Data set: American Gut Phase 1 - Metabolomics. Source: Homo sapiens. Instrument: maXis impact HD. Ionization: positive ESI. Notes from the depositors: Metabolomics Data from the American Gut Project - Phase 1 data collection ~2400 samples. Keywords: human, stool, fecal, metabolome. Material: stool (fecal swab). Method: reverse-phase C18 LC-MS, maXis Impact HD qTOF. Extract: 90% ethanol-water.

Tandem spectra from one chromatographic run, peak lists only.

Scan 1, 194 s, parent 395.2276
idx	Product m/z	Height
1	89.0609	100
2	133.0874	53
3	166.0907	47
4	144.0773	46
5	177.1135	35
6	221.1386	21
7	188.1044	20
8	232.1284	14
9	87.0446	12
10	393.2118	12
11	134.0878	11
12	210.1123	9
13	90.0613	9
14	384.2328	9
15	124.0794	8
16	199.1287	7
17	155.0952	7
18	254.1428	7
19	243.1579	6
20	175.0971	6
21	265.1675	5
22	109.0083	5
23	287.1777	5
24	309.1919	4
25	142.0915	4
26	197.0789	4
27	345.2020	4

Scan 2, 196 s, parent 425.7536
idx	Product m/z	Height
1	89.0603	100
2	417.2402	87
3	133.0855	70
4	166.0906	51
5	177.1127	46
6	210.1161	46
7	232.1313	38
8	144.0786	31
9	188.1051	31
10	417.7437	18
11	254.1415	18
12	221.1370	17
13	406.2494	11
14	265.1680	10
15	233.0725	9
16	276.1528	9
17	298.1621	8
18	207.0543	8
19	217.1022	7
20	90.0642	6
21	222.1474	6
22	418.2318	6
23	102.0674	6
24	199.1265	5
25	407.2488	5
26	243.1492	5
27	251.0822	5
28	103.0395	5
29	395.2275	5
30	406.7500	5
31	373.2142	4

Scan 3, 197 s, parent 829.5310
idx	Product m/z	Height
1	133.0858	100
2	89.0601	91
3	829.5197	69
4	177.1128	48
5	811.4785	28
6	360.9767	12
7	696.6682	11
8	571.0618	10
9	90.0640	10
10	647.1582	10
11	772.4571	10
12	812.4931	10
13	759.1700	9
14	132.0949	9
15	217.0602	9
16	299.9433	9
17	353.2062	9
18	477.9345	9
19	679.3641	9
20	727.4833	9
21	219.1185	8
22	281.1284	8
23	405.1329	8
24	714.7238	8
25	168.0859	8
26	178.1344	8
27	330.9126	8
28	746.3776	8
29	788.6536	8
30	87.0452	7
31	348.7912	7
32	655.2568	7
33	683.1285	7
34	247.9381	7
35	543.3332	7
36	129.0674	7

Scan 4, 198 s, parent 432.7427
idx	Product m/z	Height
1	89.0605	100
2	424.2340	94
3	133.0830	64
4	103.0414	63
5	177.1116	52
6	362.1790	33
7	181.0621	30
8	239.1223	30
9	283.1533	29
10	195.0984	26
11	254.1239	26
12	284.1497	26
13	425.0179	26
14	402.1901	25
15	387.2561	24
16	151.0676	24
17	243.1317	24
18	147.0638	23
19	113.0577	23
20	177.0591	22
21	185.0119	22
22	295.1331	22
23	144.0753	21
24	305.9719	21
25	366.1420	21
26	217.0950	21
27	392.1515	21
28	146.0422	20
29	180.0670	20
30	265.1641	20
31	123.1037	19
32	150.9582	19
33	166.0903	19
34	244.9244	19
35	379.6740	19
36	370.1519	18

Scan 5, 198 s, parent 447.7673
idx	Product m/z	Height
1	89.0595	100
2	133.0868	90
3	177.1114	65
4	210.1162	43
5	439.2568	41
6	188.1024	36
7	144.0780	34
8	232.1295	26
9	254.1433	24
10	439.7582	24
11	233.0664	23
12	166.0901	20
13	265.1609	13
14	221.1362	12
15	87.0455	10
16	134.0901	10
17	437.2793	10
18	262.1210	10
19	428.2835	10
20	298.1705	9
21	276.1520	8
22	243.1589	8
23	277.1006	8
24	417.2380	8
25	309.1951	7
26	240.1182	7
27	251.0856	7
28	425.2222	7
29	440.2594	7
30	284.1397	7

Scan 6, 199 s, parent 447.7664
idx	Product m/z	Height
1	133.0854	100
2	89.0602	84
3	188.1041	65
4	439.2496	49
5	166.0907	46
6	210.1170	43
7	177.1119	41
8	439.7574	36
9	254.1433	31
10	144.0777	28
11	221.1395	27
12	276.1582	22
13	232.1316	20
14	87.0460	18
15	425.2219	15
16	298.1666	13
17	436.7838	12
18	189.0433	9
19	233.0677	9
20	437.2756	8
21	251.0823	8
22	440.2527	8
23	403.2134	7
24	428.7622	7
25	167.0944	7
26	428.2583	7
27	309.2017	7
28	131.0692	7
29	435.2271	6
30	437.7684	6
31	433.4055	6

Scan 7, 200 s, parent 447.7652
idx	Product m/z	Height
1	89.0608	100
2	188.1048	56
3	439.2516	51
4	133.0859	47
5	254.1467	29
6	439.7591	29
7	103.0399	25
8	177.1133	23
9	166.0917	22
10	221.1360	21
11	232.1346	20
12	144.0785	19
13	428.2581	18
14	218.1002	17
15	210.1164	16
16	395.7289	10
17	219.1237	9
18	371.2253	9
19	151.0672	9
20	276.1553	9
21	239.1148	9
22	131.0686	8
23	259.0805	8
24	425.2253	8
25	429.7700	8
26	195.0928	8
27	80.0549	7
28	120.0476	7
29	163.9157	7
30	261.1310	7

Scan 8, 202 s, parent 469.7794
idx	Product m/z	Height
1	133.0849	100
2	461.2672	92
3	89.0599	78
4	188.1020	51
5	166.0913	40
6	232.1309	35
7	254.1396	32
8	177.1120	30
9	144.0780	28
10	210.1161	27
11	276.1577	19
12	221.1395	16
13	461.7693	16
14	243.1543	13
15	462.2758	12
16	163.0263	12
17	447.2257	12
18	391.1864	11
19	251.0816	10
20	450.2679	10
21	468.2326	10
22	298.1659	9
23	87.0453	9
24	406.2542	9
25	145.0167	8
26	189.0386	8
27	211.1204	8
28	233.0666	8

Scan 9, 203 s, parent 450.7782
idx	Product m/z	Height
1	89.0602	100
2	133.0872	100
3	177.1125	68
4	155.0997	32
5	124.0807	22
6	221.1388	21
7	199.1266	20
8	80.0545	10
9	146.0944	10
10	90.0611	8
11	111.0741	8
12	87.0451	7
13	449.2296	7
14	164.1058	5
15	243.1479	4
16	178.1154	4

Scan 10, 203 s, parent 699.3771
idx	Product m/z	Height
1	699.3776	100
2	693.6922	4
3	487.3148	3
4	382.0706	3
5	539.2148	3
6	578.2812	3
7	692.3798	3
8	435.1193	3
9	697.3630	3
10	427.7296	3
11	633.0036	3
12	111.1202	2
13	405.1418	2
14	369.1339	2
15	500.1556	2
16	327.0816	2
17	626.8502	2
18	131.0786	2
19	257.1207	2
20	339.0748	2
21	663.5616	2
22	242.0886	2
23	302.1815	2
24	501.1412	2
25	337.0220	2
26	502.7615	2
27	382.1534	2
28	523.2061	2
29	678.3998	2
30	254.9384	2
31	91.0631	2
32	289.1624	1
33	321.1170	1
34	442.9166	1
35	515.0902	1
36	618.4570	1

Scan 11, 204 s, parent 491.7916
idx	Product m/z	Height
1	133.0874	100
2	166.0902	84
3	89.0600	70
4	483.2793	64
5	177.1126	54
6	483.7768	41
7	232.1294	37
8	221.1368	32
9	188.1065	28
10	144.0768	28
11	210.1145	27
12	481.3055	27
13	254.1490	25
14	298.1700	23
15	480.8033	21
16	276.1539	17
17	124.0815	17
18	199.1253	16
19	155.0984	14
20	233.0700	14
21	102.0685	11
22	134.0898	10
23	353.2229	9
24	479.2456	8
25	265.1646	8
26	320.1856	8
27	339.7302	8
28	135.0918	7
29	195.1208	7
30	489.8268	7
31	207.0592	6

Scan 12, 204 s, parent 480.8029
idx	Product m/z	Height
1	89.0600	100
2	133.0868	93
3	177.1109	50
4	210.1174	39
5	221.1399	35
6	479.2474	32
7	166.0901	24
8	188.1053	23
9	144.0777	22
10	199.1255	18
11	232.1315	14
12	155.1006	12
13	87.0413	12
14	254.1424	10
15	265.1654	10
16	124.0804	10
17	131.0711	9
18	243.1524	8
19	80.0552	8
20	102.0667	7
21	175.0945	7
22	178.1183	6
23	134.0900	5
24	90.0602	5
25	441.2659	5
26	266.1605	5
27	472.8009	4
28	283.1729	4

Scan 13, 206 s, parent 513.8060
idx	Product m/z	Height
1	133.0868	100
2	505.2919	91
3	89.0608	80
4	513.8079	56
5	505.7946	54
6	188.1023	45
7	177.1113	43
8	210.1173	28
9	144.0786	24
10	232.1315	20
11	221.1392	20
12	254.1424	17
13	166.0927	14
14	503.3194	13
15	506.2998	12
16	494.2953	12
17	276.1585	11
18	155.0997	11
19	265.1632	9
20	145.0163	9
21	483.2796	8
22	178.1128	8
23	309.1914	8
24	87.0450	8
25	277.0946	7
26	161.0658	7
27	175.0944	7
28	511.3446	7
29	243.1473	7
30	134.0883	6
31	283.1800	6
32	199.1382	6
33	251.0864	6

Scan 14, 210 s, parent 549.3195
idx	Product m/z	Height
1	133.0858	100
2	89.0595	70
3	177.1116	49
4	166.0908	46
5	188.1021	32
6	232.1308	25
7	549.3179	23
8	210.1186	23
9	144.0782	21
10	254.1446	18
11	221.1384	16
12	265.1664	11
13	276.1540	9
14	298.1682	9
15	243.1499	8
16	87.0420	8
17	178.1163	6
18	199.1238	6
19	546.2908	6
20	117.0905	6
21	255.1449	6
22	189.1069	5
23	161.1160	5
24	546.8412	5
25	527.3000	5
26	91.0761	5
27	134.0889	4
28	155.0989	4
29	233.1373	4
30	546.7863	4

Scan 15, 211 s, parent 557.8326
idx	Product m/z	Height
1	133.0858	100
2	557.8310	85
3	549.3164	77
4	89.0606	58
5	549.8234	49
6	177.1119	36
7	232.1303	24
8	276.1532	21
9	254.1441	19
10	210.1165	19
11	188.1031	19
12	144.0777	17
13	265.1668	14
14	550.3159	13
15	166.0916	13
16	555.8519	13
17	309.1936	12
18	538.3344	12
19	546.8377	12
20	547.3444	11
21	555.3528	11
22	178.1226	10
23	87.0449	10
24	233.0700	9
25	221.1344	8
26	134.0879	8
27	90.0636	7
28	287.1390	7
29	277.2162	7
30	218.1029	6

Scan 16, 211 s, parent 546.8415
idx	Product m/z	Height
1	133.0868	100
2	89.0597	85
3	177.1117	34
4	545.2862	31
5	210.1158	26
6	166.0916	25
7	221.1361	23
8	188.1040	19
9	265.1640	16
10	546.8428	14
11	232.1294	12
12	254.1427	10
13	199.1312	9
14	144.0752	9
15	87.0453	8
16	276.1575	7
17	124.0805	7
18	309.1888	6
19	80.0543	5
20	538.8300	5
21	131.0734	5
22	397.2368	5
23	283.1721	4
24	538.3321	4
25	146.0947	4
26	243.1519	4
27	320.1785	4
28	481.2555	4

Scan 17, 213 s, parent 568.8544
idx	Product m/z	Height
1	133.0856	100
2	89.0600	81
3	567.3008	70
4	177.1118	46
5	188.1036	26
6	232.1283	25
7	221.1377	24
8	210.1154	24
9	166.0910	22
10	144.0773	18
11	199.1258	14
12	560.3388	12
13	254.1414	12
14	87.0450	12
15	155.0995	10
16	102.0700	9
17	124.0847	9
18	265.1670	8
19	298.1670	7
20	276.1520	7
21	243.1547	7
22	309.1895	7
23	252.1663	6
24	131.0688	6
25	441.2684	6
26	161.1219	5
27	568.8516	5
28	439.2533	5
29	117.0933	5
30	178.1175	5

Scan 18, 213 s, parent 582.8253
idx	Product m/z	Height
1	582.8270	100
2	89.0601	16
3	579.8447	16
4	133.0853	14
5	571.3298	13
6	571.8331	9
7	579.3162	8
8	177.1138	8
9	580.3458	7
10	580.8463	7
11	144.0783	6
12	580.3113	6
13	166.0902	4
14	254.1420	4
15	188.1066	4
16	221.1396	4
17	572.3444	4
18	232.1307	4
19	210.1179	3
20	276.1562	3
21	331.1774	2
22	298.1641	2
23	233.0727	2
24	193.0489	2
25	131.0691	2

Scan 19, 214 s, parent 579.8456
idx	Product m/z	Height
1	579.8452	100
2	89.0606	82
3	133.0867	82
4	571.3317	48
5	571.8351	39
6	177.1114	37
7	188.1044	31
8	232.1298	29
9	87.0434	25
10	577.3764	25
11	221.1399	23
12	569.3658	23
13	276.1583	19
14	568.8754	18
15	134.0903	18
16	572.3483	16
17	435.2188	14
18	144.0770	13
19	90.0635	13
20	210.1171	11
21	254.1422	10
22	178.1165	10
23	193.0466	10
24	124.0798	9
25	287.1424	9

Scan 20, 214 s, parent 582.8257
idx	Product m/z	Height
1	582.8246	100
2	579.8425	26
3	133.0878	26
4	89.0601	19
5	144.0769	17
6	571.3333	16
7	177.1137	15
8	580.3428	10
9	232.1315	9
10	572.3278	9
11	571.8367	9
12	276.1559	9
13	221.1393	8
14	254.1424	8
15	199.1287	7
16	210.1126	6
17	579.3176	6
18	117.0900	5
19	188.1034	5
20	580.8374	4
21	90.0632	4
22	320.1844	3
23	217.1040	3
24	218.0980	3
25	207.0567	3
26	178.1144	3
27	525.2875	3
28	298.1664	3
29	224.1673	3
30	309.1918	2
31	343.1861	2
32	419.2467	2

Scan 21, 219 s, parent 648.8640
idx	Product m/z	Height
1	648.8655	100
2	645.8839	51
3	133.0857	22
4	646.3892	21
5	89.0598	18
6	637.3701	18
7	646.8813	12
8	638.3776	11
9	177.1135	10
10	645.3555	9
11	637.8732	8
12	144.0771	7
13	221.1392	6
14	613.3474	5
15	166.0909	4
16	232.1311	4
17	188.1023	4
18	276.1560	4
19	265.1630	4
20	254.1488	3
21	336.2152	2
22	435.2217	2
23	441.2926	2
24	237.0745	2
25	638.8916	2
26	197.1166	2
27	288.9537	2
28	311.2129	2

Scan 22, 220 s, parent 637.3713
idx	Product m/z	Height
1	89.0603	100
2	133.0855	92
3	177.1125	42
4	254.1436	35
5	637.3662	28
6	166.0902	23
7	134.0905	19
8	144.0772	19
9	221.1401	19
10	232.1309	19
11	634.3412	17
12	210.1152	16
13	188.1033	15
14	175.0963	13
15	634.9029	12
16	276.1591	11
17	102.0698	9
18	633.8499	8
19	283.1763	8
20	320.1814	7
21	298.1665	7
22	103.0369	7
23	117.0919	7
24	124.0820	7
25	635.4019	6
26	199.1252	6
27	627.3705	6
28	146.0771	5
29	239.1522	5
30	481.2581	5
31	178.1038	5
32	243.1515	5
33	271.1475	5

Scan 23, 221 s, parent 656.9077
idx	Product m/z	Height
1	133.0855	100
2	89.0592	87
3	655.3561	77
4	177.1125	46
5	232.1290	24
6	221.1366	23
7	276.1561	21
8	210.1153	17
9	656.9053	17
10	295.6904	12
11	144.0751	12
12	131.0701	11
13	298.1657	10
14	117.0901	9
15	441.2656	9
16	243.1522	9
17	320.1814	9
18	134.0887	9
19	648.3948	8
20	516.3271	8
21	653.3740	7
22	201.1116	7
23	277.1590	7
24	283.1753	7
25	254.1447	7
26	309.1915	6
27	419.2266	6
28	653.8798	6
29	173.0831	6
30	353.2158	6
31	245.1345	6

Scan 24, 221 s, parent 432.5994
idx	Product m/z	Height
1	89.0605	100
2	133.0857	71
3	155.0996	51
4	102.0686	41
5	124.0798	40
6	177.1089	36
7	80.0546	29
8	221.1431	23
9	87.0440	15
10	199.1252	13
11	111.0732	12
12	168.1091	10
13	309.1983	8
14	173.0651	7
15	265.1610	7
16	166.0923	6
17	159.0650	6
18	213.0848	6
19	429.8772	6
20	349.0584	5
21	209.1052	5
22	373.2446	5
23	237.0267	5
24	415.8787	5
25	430.3163	5
26	430.7138	5
27	178.1151	5
28	200.1047	5
29	131.0863	5
30	242.1778	5
31	156.1036	4
32	190.1178	4
33	263.2055	4
34	131.0642	4
35	189.0409	4
36	107.0507	4

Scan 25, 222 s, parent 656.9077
idx	Product m/z	Height
1	133.0857	100
2	177.1107	46
3	89.0589	41
4	655.3583	33
5	87.0427	20
6	144.0764	19
7	656.9096	18
8	188.1090	16
9	210.1146	15
10	254.1432	14
11	221.1374	12
12	276.1660	11
13	232.1327	11
14	265.1602	11
15	298.1706	11
16	648.3549	11
17	626.8532	10
18	309.1924	10
19	80.0553	9
20	162.0901	9
21	637.3602	9
22	147.0622	8
23	229.8172	8
24	130.1186	8
25	166.0900	7
26	639.8809	7
27	353.2126	7
28	155.1024	7
29	613.9966	7
30	199.1223	7
31	243.1470	7
32	175.0979	6
33	252.1633	6
34	272.1508	6
35	569.3314	6
36	241.1168	6

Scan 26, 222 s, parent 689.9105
idx	Product m/z	Height
1	689.9103	100
2	687.4363	38
3	89.0606	31
4	687.9453	31
5	177.1095	27
6	133.0880	22
7	678.9200	21
8	221.1395	20
9	681.9031	15
10	353.2158	14
11	679.9421	13
12	682.4202	13
13	681.4099	13
14	166.0915	12
15	232.1306	11
16	87.0450	9
17	682.8845	9
18	679.4144	8
19	481.2663	8
20	679.9805	8
21	265.1705	7
22	569.3090	6
23	117.0935	6
24	680.9572	6
25	331.1746	6
26	254.1410	6
27	407.2329	6

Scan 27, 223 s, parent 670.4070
idx	Product m/z	Height
1	133.0857	100
2	89.0604	85
3	177.1136	67
4	221.1366	39
5	243.1531	30
6	667.8936	29
7	199.1270	22
8	87.0455	21
9	155.0987	20
10	668.9032	17
11	80.0554	14
12	102.0660	13
13	287.1783	12
14	175.0930	11
15	265.1647	11
16	441.2711	10
17	117.0925	9
18	134.0879	9
19	397.2432	9
20	220.1210	8
21	131.0714	8
22	309.1898	7
23	124.0816	7
24	135.1026	7
25	190.1219	7
26	485.3014	6
27	668.4069	6
28	219.1224	6
29	635.4028	6
30	371.2368	5
31	511.1614	5
32	261.1250	5
33	276.1530	5
34	353.2164	5
35	449.2963	5
36	528.6098	5

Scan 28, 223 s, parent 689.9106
idx	Product m/z	Height
1	133.0854	100
2	689.9125	71
3	177.1119	63
4	89.0604	55
5	243.1509	31
6	687.4357	25
7	254.1423	25
8	221.1407	25
9	681.9036	25
10	265.1670	24
11	687.9291	24
12	681.4048	20
13	199.1233	19
14	678.9066	18
15	144.0770	18
16	80.0546	17
17	155.0994	16
18	103.0420	14
19	87.0452	12
20	397.2380	12
21	287.1849	11
22	188.1070	10
23	682.3882	9
24	680.4184	9
25	320.1860	9
26	613.3238	9
27	295.6858	8
28	679.9377	8
29	613.3883	7
30	135.1179	7
31	259.1369	7
32	151.0685	7
33	166.0877	7
34	178.1177	7
35	660.0569	7

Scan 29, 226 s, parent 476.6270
idx	Product m/z	Height
1	89.0607	100
2	133.0868	91
3	155.1001	27
4	102.0678	23
5	177.1117	23
6	124.0808	19
7	80.0552	16
8	199.1255	14
9	221.1404	14
10	87.0433	11
11	168.1064	10
12	243.1519	7
13	117.0970	6
14	287.1675	6
15	164.1032	5
16	327.2036	5
17	146.0936	5
18	473.9215	5
19	265.1638	5
20	387.0455	4

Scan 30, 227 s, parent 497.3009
idx	Product m/z	Height
1	215.1271	100
2	133.0857	94
3	89.0605	74
4	177.1129	63
5	166.0910	33
6	210.1154	32
7	479.2855	30
8	221.1402	29
9	124.0817	28
10	102.0683	25
11	155.0986	17
12	146.0944	16
13	199.1245	14
14	259.1561	13
15	144.0769	13
16	232.1273	12
17	216.1317	12
18	87.0449	12
19	188.1029	11
20	391.2307	10
21	80.0547	10
22	303.1742	10
23	197.1171	9
24	134.0874	9
25	243.1382	9
26	168.1039	9
27	190.1209	7
28	193.1118	7
29	347.2071	7
30	481.2607	6
31	217.1344	6
32	231.1265	5
33	241.1292	5
34	327.1996	5
35	219.1219	5
36	309.1925	5

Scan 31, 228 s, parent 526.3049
idx	Product m/z	Height
1	177.1113	100
2	133.0850	95
3	89.0595	89
4	221.1408	61
5	166.0916	60
6	215.1277	34
7	144.0782	30
8	232.1294	29
9	210.1147	27
10	155.1017	27
11	254.1373	25
12	276.1525	24
13	520.9746	23
14	188.1019	22
15	163.0271	21
16	147.0376	20
17	90.0629	20
18	307.1669	19
19	102.0693	18
20	219.1121	18
21	243.1480	17
22	523.2714	15
23	207.1167	15
24	131.0717	14
25	516.1815	14
26	524.6358	14
27	265.1497	13
28	309.1837	13
29	393.2381	13
30	513.3152	12

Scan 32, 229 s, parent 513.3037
idx	Product m/z	Height
1	89.0599	100
2	133.0857	62
3	177.1136	56
4	215.1247	30
5	166.0909	25
6	221.1403	22
7	188.1041	20
8	124.0827	19
9	199.1261	15
10	210.1144	13
11	155.1027	13
12	511.2713	11
13	80.0553	10
14	131.0688	10
15	232.1299	10
16	254.1441	10
17	497.2932	9
18	146.0928	9
19	175.0951	9
20	265.1551	9
21	102.0669	8
22	134.0901	8
23	243.1391	8
24	243.1559	7
25	144.0774	7
26	164.1064	6
27	239.1417	6
28	298.1623	5
29	309.1881	5
30	207.1212	5
31	276.1588	5
32	329.1552	5
33	147.0622	5
34	397.2480	5
35	511.5981	5
36	287.1920	5

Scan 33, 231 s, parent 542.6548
idx	Product m/z	Height
1	133.0856	100
2	89.0601	88
3	215.1279	72
4	177.1127	57
5	199.1288	38
6	102.0677	32
7	144.0750	31
8	166.0901	25
9	232.1308	23
10	259.1511	22
11	155.0986	22
12	188.1045	22
13	168.1107	21
14	175.0977	17
15	146.0931	17
16	221.1372	16
17	256.1630	15
18	523.3076	13
19	178.1220	12
20	391.2274	10
21	309.1852	10
22	243.1540	10
23	254.1435	9
24	87.0425	9
25	124.0822	8
26	164.1008	8
27	265.1623	8
28	540.9669	8
29	133.0533	7
30	216.1294	7
31	157.0889	7
32	233.0684	7
33	371.2313	7
34	347.2047	7
35	393.2041	7
36	248.1593	6

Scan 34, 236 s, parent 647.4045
idx	Product m/z	Height
1	215.1289	100
2	647.4037	29
3	133.0852	21
4	629.3736	13
5	89.0608	12
6	259.1561	11
7	303.1789	10
8	611.3642	10
9	241.1422	9
10	216.1319	6
11	630.3786	6
12	177.1060	6
13	463.2490	6
14	87.0437	5
15	391.2198	4
16	166.0954	4

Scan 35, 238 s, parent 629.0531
idx	Product m/z	Height
1	89.0607	100
2	177.1122	87
3	133.0882	71
4	221.1443	43
5	199.1310	35
6	87.0445	31
7	276.1537	19
8	243.1508	18
9	113.0587	18
10	166.0905	18
11	309.1948	18
12	164.0996	17
13	210.1154	17
14	265.1730	15
15	155.1045	15
16	418.1272	14
17	532.9810	14
18	257.1586	13
19	131.0691	12
20	175.0959	12
21	451.1945	12
22	298.1742	12
23	324.6953	11
24	151.0683	11
25	156.9923	11
26	393.2087	11
27	419.1320	11
28	615.3527	11
29	625.5612	11
30	526.2938	10
31	99.0435	10
32	307.1433	10
33	395.8810	10
34	90.0596	10
35	302.1768	10
36	319.1764	10

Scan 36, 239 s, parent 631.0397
idx	Product m/z	Height
1	133.0862	100
2	89.0610	96
3	177.1136	70
4	221.1394	66
5	144.0773	28
6	265.1667	28
7	102.0692	25
8	166.0889	21
9	199.1288	16
10	569.3090	15
11	124.0809	14
12	629.3731	14
13	103.0355	14
14	629.3283	12
15	243.1517	12
16	155.1004	12
17	474.3200	11
18	348.7146	11
19	611.3751	11
20	629.0114	11
21	177.0227	10
22	548.3715	10
23	87.0424	10
24	228.1296	10
25	463.2160	10
26	449.1944	9
27	199.1073	9
28	301.8469	9
29	485.3004	9
30	527.8145	9
31	540.0447	9
32	115.0729	9
33	223.7741	9
34	117.0879	9
35	610.3462	9

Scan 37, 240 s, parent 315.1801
idx	Product m/z	Height
1	299.1281	100
2	188.1067	83
3	229.1375	79
4	145.0299	62
5	186.1141	62
6	273.9593	62
7	142.9997	55
8	302.9240	55
9	206.9911	53
10	171.0953	51
11	313.1523	51
12	228.1332	49
13	251.1495	47
14	289.1552	47
15	179.0999	45
16	280.2220	43
17	287.0876	43
18	267.1461	40

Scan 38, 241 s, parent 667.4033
idx	Product m/z	Height
1	89.0606	100
2	177.1121	85
3	133.0861	48
4	265.1613	36
5	199.1243	34
6	257.8196	19
7	221.1397	18
8	243.1581	16
9	665.3454	14
10	190.1199	13
11	175.0978	12
12	217.1094	12
13	585.2545	12
14	307.1767	12
15	309.2011	11
16	161.1158	11
17	188.1083	10
18	353.1358	10
19	295.6967	9
20	328.1495	9
21	395.0775	9
22	424.9634	9
23	444.2681	9
24	166.0875	9
25	254.1506	9
26	398.2586	9
27	565.2690	9
28	78.0370	9
29	178.1134	9
30	159.0469	8
31	247.1582	8
32	621.3318	8
33	366.2247	8
34	400.7549	8
35	664.3163	8
36	90.0671	8

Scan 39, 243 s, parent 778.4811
idx	Product m/z	Height
1	215.1274	100
2	778.4858	81
3	303.1766	15
4	259.1505	13
5	133.0835	12
6	89.0577	10
7	241.1413	8
8	177.1146	8
9	313.1655	8
10	775.9550	8
11	347.2164	7
12	479.5752	7
13	260.1672	7
14	776.9501	7
15	673.3517	6
16	679.4269	6
17	774.2639	6
18	221.1431	6
19	175.0956	6
20	262.1273	6
21	681.2994	6
22	391.1662	5
23	544.7106	5
24	719.2859	5
25	198.9055	5
26	293.1820	5
27	437.0289	5
28	655.0873	5
29	710.2269	5
30	728.4016	5
31	169.1276	5
32	253.0162	5
33	256.0385	5
34	143.0842	5
35	195.0980	5
36	265.1635	5

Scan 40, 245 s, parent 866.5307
idx	Product m/z	Height
1	866.5374	100
2	215.1268	61
3	347.2064	23
4	303.1778	21
5	241.1437	17
6	259.1545	17
7	133.0845	16
8	216.1380	13
9	560.3300	13
10	131.0856	12
11	258.1193	12
12	850.5137	12
13	819.1327	11
14	304.1697	11
15	849.5370	11
16	313.0930	11
17	89.0582	10
18	221.1268	10
19	291.1520	10
20	193.1180	10
21	337.1648	10
22	588.2875	10
23	178.1180	10
24	310.9905	10
25	101.0626	9
26	485.2145	9
27	182.1089	9
28	285.1859	9
29	474.2088	9
30	242.1426	9
31	782.4470	8
32	511.2146	8
33	549.3533	8
34	594.3615	8
35	131.0711	8
36	361.2469	8
